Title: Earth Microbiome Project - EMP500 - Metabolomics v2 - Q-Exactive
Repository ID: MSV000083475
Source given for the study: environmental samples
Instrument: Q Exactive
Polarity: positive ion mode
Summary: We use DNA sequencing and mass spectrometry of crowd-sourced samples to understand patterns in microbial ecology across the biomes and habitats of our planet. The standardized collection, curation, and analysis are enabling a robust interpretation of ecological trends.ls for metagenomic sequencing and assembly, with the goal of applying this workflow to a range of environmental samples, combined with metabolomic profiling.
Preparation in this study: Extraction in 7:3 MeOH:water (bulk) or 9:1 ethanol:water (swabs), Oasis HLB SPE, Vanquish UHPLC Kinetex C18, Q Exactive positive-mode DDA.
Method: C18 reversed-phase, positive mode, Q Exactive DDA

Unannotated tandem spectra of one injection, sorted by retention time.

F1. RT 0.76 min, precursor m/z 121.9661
   Product m/z        rel_int
       62.9295              9
       79.0544              2
       97.0076              4
      105.0699            100
      121.9661             12

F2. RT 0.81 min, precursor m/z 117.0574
   Product m/z        rel_int
       57.9353             31
       58.0657              7
       59.0734             12
       70.0654             25
       71.0687             99
       72.9375             12
       75.9357             21
       76.9333             14
       78.9972              7
       89.0264              6
       93.9458             14
       97.0078             44
      111.9572              7
      115.0535              6
      117.0573            100

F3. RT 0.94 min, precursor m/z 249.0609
   Product m/z        rel_int
       51.9883              5
       86.0965             10
      134.8561              8
      160.9057              8
      229.0761             12
      247.0862             16
      249.0613            100

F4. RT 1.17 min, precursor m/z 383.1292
   Product m/z        rel_int
      221.0136             12
      223.0292            100
      239.0243              6
      241.0396             16
      264.0562              3

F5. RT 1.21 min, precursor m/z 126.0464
   Product m/z        rel_int
       55.0548             10
       56.9653             13
       67.9352              2
       71.9520              2
       81.0702              2
       83.0856              5
       84.0446              6
       84.9599            100
      102.9481              5
      102.9703             24
      109.0647              3
      109.0762              2
      120.9809             11
      126.0462              5

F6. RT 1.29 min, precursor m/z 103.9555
   Product m/z        rel_int
       58.0656             31
       60.0812              4
       60.9870              4
       62.9295             54
       78.9973             15
       97.0077            100
       99.0033              7

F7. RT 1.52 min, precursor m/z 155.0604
   Product m/z        rel_int
       52.0458              2
       56.9653             10
       57.0500              3
       72.9374             54
       81.0700              4
       90.9476             28
       98.9836              3
      108.9584              7
      113.9637            100
      131.9742             50
      145.0646              7
      155.0600              6

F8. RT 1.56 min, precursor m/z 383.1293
   Product m/z        rel_int
      159.0919              2
      221.0136             13
      223.0292            100
      239.0241              5
      241.0397             15

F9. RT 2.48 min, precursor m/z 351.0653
   Product m/z        rel_int
       70.0655              3
       72.0810              3
       84.0810              2
       84.9598             80
       86.0963              5
      102.9702             15
      120.0808              2
      120.9808              6
      208.0281             16
      218.0125             10
      226.0392              7
      236.0231            100
      254.0335             30

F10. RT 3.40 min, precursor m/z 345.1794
   Product m/z        rel_int
      148.0752              4
      162.0891              2
      170.0815              2
      178.0840             10
      188.0679              2
      190.0838             19
      198.0757              4
      202.0838              7
      220.1328              3
      247.1080              2
      285.1236              2
      285.1593              6
      299.1391              5
      327.1678             82
      345.1799            100

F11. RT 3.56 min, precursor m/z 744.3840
   Product m/z        rel_int
       94.0651              8
      136.0756              3
      148.0757             75
      149.0789              4
      154.0869              6
      198.0752              2
      200.0917            100
      201.0949              3
      243.1488              9
      244.1559              4
      245.1655             13
      257.1645              8
      269.1652              9
      345.1453              3
      392.2338             11
      393.2171              5
      468.2476              2
      592.3038              2

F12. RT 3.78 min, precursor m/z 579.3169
   Product m/z        rel_int
       72.0811              2
       86.0965              3
       94.0651              8
      108.0804              2
      120.0810              3
      122.0962              3
      126.0915              3
      136.0755              3
      140.0701              2
      148.0757             61
      154.0863              4
      180.1018            100
      200.0916             55
      233.1649              2
      243.1495              5
      245.1648             67
      246.1678              2
      275.1389              8
      305.1859              5
      579.3195              4

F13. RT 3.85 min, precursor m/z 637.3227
   Product m/z        rel_int
       94.0651             12
      136.0754              3
      140.0707              2
      148.0757            100
      154.0862              5
      166.0860              2
      180.1019             13
      200.0917             57
      285.1599              2
      291.1705              4
      303.1705             12
      313.1544              6
      345.1445              5
      438.2381              2

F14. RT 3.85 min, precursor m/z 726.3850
   Product m/z        rel_int
       94.0651              8
      136.0758              3
      148.0757            100
      154.0863              4
      200.0917             54
      243.1492             10
      244.1568              5
      245.1649             50
      257.1649             14
      380.2344              3
      392.2332             24

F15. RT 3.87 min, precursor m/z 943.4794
   Product m/z        rel_int
       94.0651             10
      136.0760              3
      148.0757             83
      154.0863              5
      200.0917            100
      243.1494              4
      245.1649             29
      246.1482              4
      257.1649             15
      347.1602              2
      392.2328              5

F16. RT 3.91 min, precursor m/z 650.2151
   Product m/z        rel_int
       90.8820              2
       90.8880              2
       94.0652             11
      120.0807              3
      136.0762              4
      148.0757              3
      154.0857              3
      173.1328              2
      200.0915             16
      243.1507              3
      255.1495              3
      390.2218              2
      408.1131             13
      423.1379             14
      436.1077             10
      451.1312            100

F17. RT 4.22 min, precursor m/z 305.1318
   Product m/z        rel_int
       95.0855              3
      105.0698              2
      107.0855              3
      134.0964              3
      138.0914              3
      161.0959              9
      166.0863              4
      173.0710              4
      173.0953              3
      175.1116              8
      180.1017             29
      215.1424              3
      229.1336             10
      245.1648              3
      257.1283             29
      257.1638              3
      269.1898             56
      287.2003            100
      305.1323              3

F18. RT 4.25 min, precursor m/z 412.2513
   Product m/z        rel_int
       57.0340             34
       67.0546             43
       71.0494             49
       79.0544             64
       81.0701             56
       85.0108             34
       91.0542             73
       93.0699             78
       95.0856             46
       99.0263             43
      105.0699             80
      107.0855             54
      117.0699             67
      119.0855             71
      129.0697             48
      131.0855            100
      133.1012             53
      143.0855             49
      145.1012             79
      147.1167             34
      157.1012             51
      159.1166             40
      169.1012             42
      171.1164             45
      185.1322             34
      287.1973             31
      395.2243             39
      412.2480             83

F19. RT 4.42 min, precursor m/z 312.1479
   Product m/z        rel_int
       94.0651              7
      136.0754              3
      148.0756              3
      164.0525              3
      200.0915              3
      204.0842              9
      205.0919             28
      206.0804              4
      206.0984              5
      223.1109              9
      238.0691              6
      240.1256              4
      244.1155             15
      253.1207              4
      261.1178              9
      262.1254              4
      265.0612              5
      266.0641             61
      267.0717              9
      267.1175              3
      276.1235             19
      282.1364              8
      283.0713              8
      284.0746            100
      294.0591             19
      295.0667             25
      298.0540             10
      299.1579              4

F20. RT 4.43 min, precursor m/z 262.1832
   Product m/z        rel_int
      108.0810              3
      122.0963              3
      149.1324              4
      167.1431              6
      173.1200              4
      185.1536              2
      189.0732              4
      206.0998            100
      214.2162              6
      245.1567              2

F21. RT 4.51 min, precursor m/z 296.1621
   Product m/z        rel_int
      194.0796              6
      221.0711              6
      222.0744             40
      249.0660              7
      250.0693             98
      268.0764              6
      281.0557              7
      282.0591            100

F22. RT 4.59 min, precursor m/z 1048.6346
   Product m/z        rel_int
       94.0652              8
      136.0756              2
      148.0757             78
      154.0863              5
      200.0917            100
      243.1493             14
      244.1575              6
      245.1649             24
      257.1652             11
      269.1645              2
      305.1675              4
      345.1446              2
      347.1595              3
      392.2333             21
      393.2190              3
      591.3179             15

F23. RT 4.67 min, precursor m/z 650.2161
   Product m/z        rel_int
       94.0653             11
      136.0759              3
      148.0756              2
      154.0861              4
      200.0918             19
      255.1491              2
      300.0688              2
      408.1124             10
      423.1374             16
      436.1083             13
      450.1211              3
      451.1309            100
      452.1390              6
      650.2117              4

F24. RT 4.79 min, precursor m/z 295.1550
   Product m/z        rel_int
      193.0760              6
      221.0710             31
      249.0658            100
      267.0734              3
      281.0556             45

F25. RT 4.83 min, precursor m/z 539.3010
   Product m/z        rel_int
       81.0697              3
       91.8643              3
      127.1559              2
      130.0650             14
      153.9482              3
      180.1019              5
      200.0920              4
      227.1165              4
      241.1334              4
      253.1341              5
      255.1468              3
      285.1602             29
      286.1672             40
      287.1748             14
      299.1750              8
      355.1993              4
      410.2443             20
      414.2164             19
      415.2254            100
      422.2428              4
      539.3040             33

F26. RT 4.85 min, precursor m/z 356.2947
   Product m/z        rel_int
       81.0700             26
       95.0855             28
      100.0758             44
      105.0699             15
      107.0855             27
      109.1011             30
      119.0854             23
      121.1012             29
      133.1012             26
      135.1167             37
      145.1010             18
      147.1167             32
      149.1326             27
      159.1169             25
      161.1324             27
      173.1326             16
      177.1274             14
      187.1480             17
      201.1637             33
      211.1483             34
      213.1633             16
      215.1795             50
      225.1636             21
      229.1590             28
      229.1946             18
      243.1742             20
      321.2578             48
      339.2683            100

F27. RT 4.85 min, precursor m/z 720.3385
   Product m/z        rel_int
      122.0963             13
      130.0650              3
      133.0885             12
      229.0976              6
      239.1173              4
      243.1492             30
      245.1643              5
      249.1386              9
      250.1467              5
      251.1185              5
      253.1329              7
      255.1493             20
      256.1568              9
      257.1644              6
      265.1334              3
      295.1289              3
      301.1172              7
      303.1348              5
      327.1496              5
      347.1237             67
      349.1393            100
      355.1802             20
      356.1889              7
      357.1960             22
      372.2069             46
      374.2229             12
      591.2817              3
      603.2814              5

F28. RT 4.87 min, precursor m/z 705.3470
   Product m/z        rel_int
       94.0652              4
      130.0651              9
      148.0756             24
      154.0863              2
      170.0812              4
      198.0759             14
      199.0795              4
      200.0916             20
      239.1182              2
      241.1342              2
      243.1492              8
      244.1528              3
      255.1490              7
      256.1529              3
      299.1388              8
      300.1418              5
      345.1445            100
      346.1476             75
      372.2078              2
      507.2729              4

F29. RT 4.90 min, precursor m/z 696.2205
   Product m/z        rel_int
       94.0652             15
      121.8970              5
      200.0919             15
      231.0417              6
      255.1494              6
      373.0652              6
      374.0680              7
      410.1331              6
      438.1231             14
      455.1252              7
      469.1414             21
      497.1363            100
      653.2010              9
      696.2183             12

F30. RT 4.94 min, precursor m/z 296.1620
   Product m/z        rel_int
       94.0652              8
      148.0758              4
      194.0795              7
      194.0984              2
      200.0917              5
      221.0709              6
      222.0743             40
      243.1488              2
      244.1553              2
      249.0656              8
      250.0692            100
      257.1648              5
      264.1417              3
      268.0773              3
      281.0557              7
      282.0589             93

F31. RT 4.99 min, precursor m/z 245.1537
   Product m/z        rel_int
       81.0700              6
       86.0963              2
      145.1014              3
      149.0961             74
      157.1015              3
      161.0962              2
      165.0910              3
      175.1118              3
      185.1322              5
      186.1037              3
      187.1115              5
      188.1192              4
      189.1268             11
      199.1484              4
      201.1273            100
      203.1430             36
      212.1196              6
      216.1252              2
      218.0965              4
      227.1430             38
      243.1495              2
      245.1518             91

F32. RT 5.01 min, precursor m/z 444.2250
   Product m/z        rel_int
       81.0699              2
       94.0651              5
       95.0855              2
      107.0854              2
      110.0602              2
      130.0653              2
      148.0733             20
      149.0959              2
      150.1000              1
      190.0838             63
      200.0913              8
      277.1308             17
      295.1426              2
      319.1418             32
      444.2254            100

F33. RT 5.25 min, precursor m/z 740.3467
   Product m/z        rel_int
       94.0652              5
      148.0758              3
      154.0862              2
      200.0917             16
      249.1387              7
      263.1179            100
      372.2071             15
      390.2189              4
      406.1938              4

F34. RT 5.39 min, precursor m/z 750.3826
   Product m/z        rel_int
      134.0963              6
      148.0733             43
      156.0786              3
      158.0939              7
      184.0732              2
      190.0839             51
      202.0838            100
      281.1625              8
      313.1521              4
      315.1678             38
      323.1731              5
      325.1513              3
      327.1678             21
      367.1628              9
      448.2574              3
      492.2467             25
      617.3312             45

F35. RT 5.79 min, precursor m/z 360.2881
   Product m/z        rel_int
       81.0701             10
       82.0734              8
       93.0699              6
       95.0855             12
       96.0889             10
      107.0854              8
      108.0888              7
      109.1011              9
      110.1045              9
      119.0855              5
      120.0889              6
      121.1011              6
      122.1044              7
      134.1045              6
      135.1168              7
      136.1202             11
      148.1205              7
      150.1362              8
      151.1394              5
      162.1362              7
      216.1830              6
      217.1858              6
      223.1595              5
      249.1760              6
      250.1776              8
      264.1943              5
      278.2099              6
      360.2884            100

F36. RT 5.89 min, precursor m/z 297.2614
   Product m/z        rel_int
       67.0546              3
       69.0703              2
       79.0544              3
       81.0701              4
       82.0653              6
       83.0686              2
       93.0699              4
       95.0854              4
      107.0854              2
      109.1012              2
      121.1010              3
      196.2059              4
      197.2092             10
      208.2060             27
      209.2094            100
      221.0711              3
      223.0773              4
      227.2200              6
      249.0654              2
      251.0718             11
      281.0555              4
      282.0589              2
      283.0616             18
      297.2590              6

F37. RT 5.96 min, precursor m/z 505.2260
   Product m/z        rel_int
       57.9781              1
       81.0697              2
       91.0539              1
      104.1069              7
      105.1105              3
      155.0567              1
      239.0001             35
      240.0061              2
      253.0148              3
      264.0081              6
      265.0159              5
      279.0312              4
      293.0479              2
      335.0952              2
      407.1168              7
      505.2246            100

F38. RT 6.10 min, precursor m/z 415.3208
   Product m/z        rel_int
       81.0701             19
       93.0699             10
       95.0855             23
      101.0596             14
      105.0701             11
      107.0855             19
      109.1013             23
      119.0856            100
      121.1010             19
      129.0543             11
      133.1012             14
      135.1169             25
      145.1017             10
      147.1168             19
      149.1324             18
      159.1176             10
      161.1325             21
      163.1479             10
      173.1325             12
      175.1478             11
      215.1793             22
      229.1962              9
      243.1504              9
      257.2284              9
      279.1947             12
      305.2110             11
      397.3120             10
      415.3239             87

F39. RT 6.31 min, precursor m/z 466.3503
   Product m/z        rel_int
      363.2870             27
      379.2820            100
      466.3505             23

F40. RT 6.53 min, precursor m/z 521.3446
   Product m/z        rel_int
       51.9735              5
      105.0702             16
      129.0527              5
      176.8969              5
      195.9136              5
      283.7380              5
      306.9716              6
      339.6642              6
      415.2801             12
      467.5497              6
      521.3448            100

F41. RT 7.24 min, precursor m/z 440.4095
   Product m/z        rel_int
       55.0546              2
       57.0704              6
       60.0813              4
       62.0605             22
       67.0546              3
       69.0702              4
       71.0857              2
       81.0701              5
       83.0857              5
       84.0810              6
       85.0285             50
       85.0649             11
       95.0856              4
       97.1010              4
      102.0913             23
      111.1166              2
      123.1166              7
      144.9684              2
      184.1694              3
      283.2631             64
      297.2796              5
      300.2893             10
      340.3210             86
      381.2987              9
      440.4144            100

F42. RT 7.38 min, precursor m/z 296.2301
   Product m/z        rel_int
       69.0703              4
       81.0701              3
       95.0856              3
      108.0886              3
      121.1012              3
      122.1049              4
      136.1203              2
      140.1157              2
      194.0796              6
      221.0713              5
      222.0741             33
      249.0665              3
      250.0694             59
      264.7890              2
      268.0767              3
      278.2191             12
      281.0550              9
      282.0591            100
      283.0613              3
      296.2299             49

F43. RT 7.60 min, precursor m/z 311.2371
   Product m/z        rel_int
       69.0702             48
       81.0700             37
       83.0857             35
       93.0700             25
       95.0854             53
      107.0856             27
      109.1012             47
      129.0697             50
      131.0855             26
      135.1165             29
      143.0854             54
      157.1011             46
      159.1166             43
      169.1008             26
      171.1171            100
      183.1172             47
      185.1322             51
      199.1483             78
      209.1330             34
      211.1480             71
      213.1638             61
      223.1487             47
      225.1638             32
      237.1644             26
      265.0613             30
      283.0716             43
      293.2273             59
      311.2343             81

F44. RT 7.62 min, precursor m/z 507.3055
   Product m/z        rel_int
       62.9820             10
      109.9801              6
      133.0238              6
      153.8464              5
      169.0975              6
      213.0843              5
      419.2541             52
      507.3054            100

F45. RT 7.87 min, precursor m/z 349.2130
   Product m/z        rel_int
       91.0544              4
       95.0857              6
      105.0694              5
      109.1010              8
      119.0857              8
      123.0803              8
      145.1010              7
      147.1167              5
      151.1115             10
      179.1431             17
      228.9908              4
      349.2119            100

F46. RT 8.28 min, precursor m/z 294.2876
   Product m/z        rel_int
       69.0702              6
       83.0858              4
       90.9767              5
       95.0855              4
       97.1016              3
      193.0760              5
      221.0710             36
      249.0658             69
      266.0688             38
      276.2770              3
      281.0557            100
      294.2880              5

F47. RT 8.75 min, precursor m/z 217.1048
   Product m/z        rel_int
       80.9481            100
       87.0475              4
       90.9768             30
      217.1050             59

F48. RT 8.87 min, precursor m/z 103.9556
   Product m/z        rel_int
       58.0657              9
       60.0811              5
       62.9295            100

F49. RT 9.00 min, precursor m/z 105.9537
   Product m/z        rel_int
       64.9276            100
       65.0264              4
       80.0851              3

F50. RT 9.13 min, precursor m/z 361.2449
   Product m/z        rel_int
       57.0703             10
      104.9681             17
      122.9787             19
      206.8238              6
      361.2450            100

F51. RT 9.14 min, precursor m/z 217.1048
   Product m/z        rel_int
       64.9245              6
       80.9481            100
       90.9767             40
      217.1050             92
